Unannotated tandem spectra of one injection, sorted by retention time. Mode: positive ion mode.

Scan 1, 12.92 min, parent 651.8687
Ion m/z | rel_int
243.9458 | 999
226.9483 | 859
158.9641 | 592
649.4029 | 477
242.9316 | 471
381.0583 | 375
343.2287 | 369
648.5797 | 363
311.9438 | 286
589.4318 | 286
264.2650 | 280
329.2644 | 280
540.1936 | 280
174.9390 | 274

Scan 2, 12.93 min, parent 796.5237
Ion m/z | rel_int
184.0699 | 999
226.9437 | 466
732.4857 | 414
430.9063 | 310
793.5253 | 280
729.5332 | 264
728.5153 | 259
137.0095 | 228
164.9883 | 228
733.4977 | 223
615.5398 | 217
794.5947 | 217
693.2291 | 212
744.5875 | 212

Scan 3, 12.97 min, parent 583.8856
Ion m/z | rel_int
226.9508 | 999
311.2952 | 781
283.2639 | 627
243.9449 | 590
174.9350 | 481
297.1036 | 454
448.3359 | 454
264.9543 | 445
336.9348 | 445
201.1277 | 427
158.9640 | 409
284.3026 | 409
332.1727 | 381
581.3729 | 363

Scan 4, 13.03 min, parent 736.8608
Ion m/z | rel_int
226.9479 | 999
599.5350 | 657
362.9241 | 310
361.2704 | 305
365.2681 | 267
461.0551 | 267
164.0189 | 239
735.2924 | 239
158.9664 | 235
558.3543 | 230
603.3773 | 220
734.8987 | 216
296.9391 | 206
498.9050 | 206

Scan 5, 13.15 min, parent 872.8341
Ion m/z | rel_int
226.9494 | 999
430.9121 | 402
362.9280 | 382
804.5801 | 307
838.8376 | 285
634.8702 | 223
498.9001 | 187
801.6060 | 187
770.8373 | 181
805.6407 | 181
805.5856 | 154
703.8650 | 145
850.9497 | 145
869.5909 | 145

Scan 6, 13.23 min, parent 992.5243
Ion m/z | rel_int
790.5515 | 999
788.5539 | 749
789.5500 | 631
226.9498 | 599
362.9322 | 450
506.9161 | 356
718.8361 | 350
791.6011 | 350
570.8303 | 331
362.2747 | 306
766.5697 | 306
856.5468 | 287
876.7653 | 287
791.5556 | 281

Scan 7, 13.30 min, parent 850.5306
Ion m/z | rel_int
850.5247 | 999
464.3358 | 220
789.5526 | 199
185.0674 | 175
184.0722 | 168
370.1034 | 168
792.4960 | 168
784.5780 | 158
790.6326 | 158
807.0869 | 151
362.9333 | 148
782.5775 | 148
433.2609 | 141
651.3673 | 141

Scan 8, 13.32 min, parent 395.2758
Ion m/z | rel_int
395.2705 | 999
367.1935 | 522
184.0724 | 471
95.0677 | 426
368.2061 | 414
267.1579 | 403
313.2014 | 386
331.2245 | 363
282.1500 | 358
373.2363 | 335
326.9369 | 329
356.2615 | 329
214.9181 | 324
213.9919 | 318

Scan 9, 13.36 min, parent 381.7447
Ion m/z | rel_int
341.1833 | 999
163.9772 | 968
373.3554 | 714
357.8475 | 591
223.8468 | 560
184.0704 | 540
295.1933 | 530
334.9039 | 520
288.8545 | 510
104.1062 | 489
340.9036 | 479
341.2194 | 479
359.2561 | 469
360.2482 | 469

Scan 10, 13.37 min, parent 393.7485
Ion m/z | rel_int
367.1948 | 999
267.1577 | 608
350.3733 | 608
343.1896 | 590
252.1338 | 581
250.2455 | 554
232.9482 | 536
338.9124 | 518
385.2862 | 509
185.0972 | 500
153.0391 | 490
261.1524 | 490
231.1122 | 481
244.1788 | 472

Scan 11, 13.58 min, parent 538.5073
Ion m/z | rel_int
498.4909 | 999
507.4921 | 838
480.4817 | 568
498.9943 | 511
442.4900 | 482
464.8744 | 419
498.5988 | 413
480.9828 | 344
451.4865 | 339
410.7581 | 316
428.8479 | 316
507.5351 | 310
489.4780 | 304
438.7933 | 299

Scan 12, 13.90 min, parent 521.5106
Ion m/z | rel_int
498.4848 | 999
480.4820 | 884
507.5005 | 656
451.9983 | 602
424.4699 | 503
437.3335 | 496
396.4890 | 465
451.4948 | 435
459.8507 | 420
451.8418 | 412
519.4957 | 412
500.3320 | 404
489.0384 | 389
371.3481 | 374

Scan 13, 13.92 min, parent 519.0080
Ion m/z | rel_int
480.4723 | 999
498.4939 | 622
388.8982 | 556
489.4831 | 556
407.8408 | 509
507.5015 | 509
404.4872 | 490
423.9758 | 490
442.9905 | 481
453.3358 | 481
466.3441 | 481
475.4292 | 471
442.4801 | 462
331.8861 | 452

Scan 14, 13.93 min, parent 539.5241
Ion m/z | rel_int
498.4948 | 999
480.4769 | 725
507.5007 | 627
507.9911 | 441
451.4903 | 426
489.4806 | 294
442.4764 | 289
534.7845 | 289
489.9892 | 264
507.6552 | 264
213.9221 | 240
488.4846 | 240
436.8747 | 235
504.0630 | 235

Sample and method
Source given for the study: Bryozoan and Tunicates
Mass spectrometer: maXis
Study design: Extracts of bryozoan and tunicate invertebrates from a reef were profiled by UPLC-MS/MS for molecular networking.
Preparation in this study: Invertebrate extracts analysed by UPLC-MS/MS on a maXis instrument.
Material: invertebrate extract (bryozoan or tunicate)
Method: UPLC-MS/MS, maXis
Study: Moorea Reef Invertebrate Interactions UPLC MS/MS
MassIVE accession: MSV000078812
